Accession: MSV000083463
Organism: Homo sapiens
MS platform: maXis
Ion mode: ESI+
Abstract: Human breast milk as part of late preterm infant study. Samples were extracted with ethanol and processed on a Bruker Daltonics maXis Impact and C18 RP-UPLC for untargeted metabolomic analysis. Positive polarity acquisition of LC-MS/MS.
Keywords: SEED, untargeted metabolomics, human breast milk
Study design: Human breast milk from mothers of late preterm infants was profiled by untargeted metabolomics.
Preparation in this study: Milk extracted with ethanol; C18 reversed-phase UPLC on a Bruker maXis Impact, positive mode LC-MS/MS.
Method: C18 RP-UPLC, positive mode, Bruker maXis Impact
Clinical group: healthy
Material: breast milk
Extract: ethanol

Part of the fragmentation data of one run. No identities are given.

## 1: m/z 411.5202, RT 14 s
mz Relative
245.0503 100
263.0608 63
246.0545 29
161.0289 23
187.0459 23
247.0481 22
169.0368 20
197.0282 20
185.0307 20
143.0181 18
264.0676 15
203.0429 14
305.0694 12
155.0175 8
173.0290 8
167.0193 8
186.0355 7
179.0180 7
215.0382 7
265.0578 6
227.0372 6
170.0333 5
199.0292 5
119.0197 5
188.0475 5

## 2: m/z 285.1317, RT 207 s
mz Relative
285.1305 100
201.0566 12
135.0449 9
202.0576 6

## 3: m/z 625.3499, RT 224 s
mz Relative
622.0286 100
623.0320 26
540.0067 12
477.9897 4
558.0166 4
475.9925 2
541.0078 2
393.9691 2
455.9877 2

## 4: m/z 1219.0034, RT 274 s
mz Relative
409.2448 100
522.3285 66
1143.6517 53
784.9426 47
381.2498 44
785.4459 37
862.4742 36
1144.6522 28
426.2364 26
410.2462 26
893.4691 26
572.3292 24
205.1209 20
764.4228 19
86.0970 19
1006.5617 19
572.8351 19
785.9419 19
636.3663 19
866.4832 16
691.3504 16
298.1746 16
523.3333 15
1212.1437 14
962.0386 14
962.5388 14
863.4890 14
577.3058 14

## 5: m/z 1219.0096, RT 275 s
mz Relative
409.2460 100
522.3297 46
381.2490 36
1143.6481 36
784.9406 36
426.2340 30
862.4737 27
572.3261 24
1144.6543 20
764.4199 20
785.4464 20
785.9456 19
296.1591 18
962.5356 17
866.4777 17
298.1788 16
372.1529 15
893.4707 15
205.1210 14
636.3731 14
740.3639 14
866.9671 13
415.2545 13
280.1656 12
598.3196 11
408.2245 11
382.2588 11
1006.5625 11

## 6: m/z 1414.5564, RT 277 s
mz Relative
310.2116 100
423.2966 55
183.1498 50
213.1606 47
552.3174 34
211.1450 34
453.2455 29
185.1643 26
1414.5518 21
395.3015 21
354.1775 17
226.1193 17
893.5181 16
862.4761 14
424.2981 14
311.2154 14
1361.5195 13
762.4579 12
1361.2590 12
1143.6478 11
553.3206 11
663.3831 10
894.0269 10
785.4443 9
974.6052 9
975.6059 8
1144.6631 8
1361.7842 8

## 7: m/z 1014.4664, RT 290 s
mz Relative
226.1203 100
323.1728 50
183.1503 46
624.3727 36
511.2920 35
354.1780 34
355.2336 31
436.2586 28
453.2483 25
598.3066 24
440.2524 21
198.1242 20
205.1176 20
282.1819 20
697.3660 20
890.0195 19
862.4810 19
327.1686 18
211.1449 18
604.3302 18
533.3036 18
101.0718 17
476.7672 16
572.8339 15
298.1782 15
952.5098 15
325.1901 14
199.1796 14

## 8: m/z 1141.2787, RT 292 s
mz Relative
226.1195 100
624.3721 70
1051.5925 46
355.2344 45
511.2869 40
323.1736 38
183.1495 36
572.3340 34
436.2556 33
327.1659 32
354.1756 27
440.2528 27
1052.5934 26
512.2949 24
552.3165 24
309.1553 23
453.2465 23
205.1161 22
625.3753 22
211.1477 22
697.3831 22
572.8301 22
784.9431 21
862.4832 21
198.1223 21
729.4064 19
598.2997 18
408.2609 18

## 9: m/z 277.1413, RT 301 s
mz Relative
201.0467 100
219.0578 72
173.0536 10
202.0502 8
277.1433 7
220.0612 4

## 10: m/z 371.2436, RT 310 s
mz Relative
371.2416 100
329.1985 13
288.4845 7
297.4911 7
308.4909 7

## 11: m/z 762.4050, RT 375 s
mz Relative
516.3092 100
517.3138 27
152.0703 19
546.3189 17
276.0635 11
220.0387 11
438.3005 8
188.0921 7
564.3315 7
140.0704 6
547.3231 6
122.0611 5
134.0598 5
518.3197 5
762.4069 4
726.3815 4
184.0756 4
727.3824 3
170.0822 3
439.3033 2
498.2976 2

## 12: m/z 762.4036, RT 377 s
mz Relative
516.3084 100
517.3115 33
184.0729 17
152.0720 14
276.0639 13
546.3203 12
220.0404 9
122.0607 9
518.3138 7
438.2964 7
188.0941 5
564.3316 5
498.2971 5
547.3180 3
134.0607 3
140.0701 3
170.0785 3
439.3100 3
368.1638 3
188.0676 2
528.3120 2

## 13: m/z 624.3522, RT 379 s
mz Relative
622.0289 100
540.0061 10
477.9895 4
558.0159 3
475.9934 2

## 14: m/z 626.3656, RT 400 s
mz Relative
623.0316 100
624.0343 25
339.2902 14
541.0110 9
572.3355 7
622.0288 5
559.0219 5
136.0761 4
542.0076 3
154.0867 3
340.2954 3
573.3394 3
234.0518 3
172.0965 2
554.3275 2
478.9939 2
393.9704 2
477.9863 2

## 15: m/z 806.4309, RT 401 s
mz Relative
560.3345 100
341.3061 76
561.3367 34
542.3232 20
152.0703 17
342.3084 17
590.3462 16
220.0385 10
608.3574 10
140.0713 8
188.0918 8
591.3466 8
806.4240 7
482.3211 6
294.0762 6
788.4215 6
770.4136 5
368.1554 4
122.0614 4
543.3300 4
562.3267 4
609.3536 4
134.0604 3
626.3766 3
789.4250 3
153.0744 3
483.3259 3
343.3159 3

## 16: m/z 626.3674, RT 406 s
mz Relative
623.0320 100
624.0342 29
541.0072 10
622.0248 6
559.0186 4
542.0087 3
478.9951 3
339.2895 3
477.9910 3
540.0087 2

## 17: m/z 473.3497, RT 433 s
mz Relative
322.2272 100
217.1276 57
303.1852 49
359.2113 44
223.0505 36
322.7301 35
112.0285 33
285.1745 23
149.0118 22
131.0008 17
377.2220 17
323.2279 11
304.1872 10
267.1619 10
226.1343 9
167.0238 9
360.2133 8
285.2436 8
321.1945 6
121.0341 5
211.2066 5
198.1200 4
224.0493 4
286.1808 4
341.2004 3
378.2275 3
95.0855 3
219.1253 3

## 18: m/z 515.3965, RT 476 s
mz Relative
350.2583 100
231.1433 47
350.7592 46
331.2146 39
223.0498 35
387.2405 28
313.2040 20
112.0285 18
149.0118 15
351.2602 14
313.2715 10
131.0018 8
405.2521 8
240.1486 6
388.2466 6
295.1944 5
314.2089 5
167.0249 4
359.2665 4
121.0336 4
95.0870 4
352.2657 3
123.1167 3
349.2294 3
332.2270 3
114.0271 3
232.1427 3
109.0995 3

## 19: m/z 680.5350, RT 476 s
mz Relative
353.2668 100
354.2702 15
350.2584 11
350.7602 5

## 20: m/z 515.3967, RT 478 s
mz Relative
350.2592 100
350.7590 50
331.2170 45
231.1441 43
387.2423 31
223.0479 28
112.0288 21
313.2033 15
149.0133 14
351.2588 12
295.1965 10
131.0017 9
405.2579 9
240.1483 9
313.2710 9
388.2487 8
332.2206 7
314.2076 6
121.0348 4
167.0264 4

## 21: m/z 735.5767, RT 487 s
mz Relative
379.2828 100
184.0721 38
380.2834 21
617.5032 9
381.2924 5

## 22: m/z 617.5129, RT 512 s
mz Relative
617.5118 100
540.0062 62
477.9905 25
558.0167 23
475.9932 13
455.9877 11
393.9710 11
415.9712 9
413.9763 7
331.9542 5
351.9606 4
541.0104 4
289.9412 4
353.9561 4
457.9796 3
373.9670 3
395.9714 2
290.9235 2
291.9377 2
248.9812 2
391.9740 2
269.9375 2
311.9472 2
329.9604 2
602.0250 2
333.9493 2
354.9335 2
292.9252 2

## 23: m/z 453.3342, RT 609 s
mz Relative
187.0374 100
453.3321 17
188.0390 12

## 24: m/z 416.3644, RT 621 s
mz Relative
151.0755 100
150.0672 31
416.3641 18
191.1081 16
152.0815 12
173.0974 5
192.1105 5
177.0909 5
164.0865 4
123.0803 3

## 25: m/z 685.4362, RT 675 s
mz Relative
685.4365 100
685.3278 2

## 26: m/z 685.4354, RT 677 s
mz Relative
685.4361 100
670.7811 3

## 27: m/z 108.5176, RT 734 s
mz Relative
99.9479 100
101.9480 56
87.0054 55
97.0087 46
90.9486 33
88.0027 32
57.9367 31
106.0154 15
72.9363 14
96.0116 13
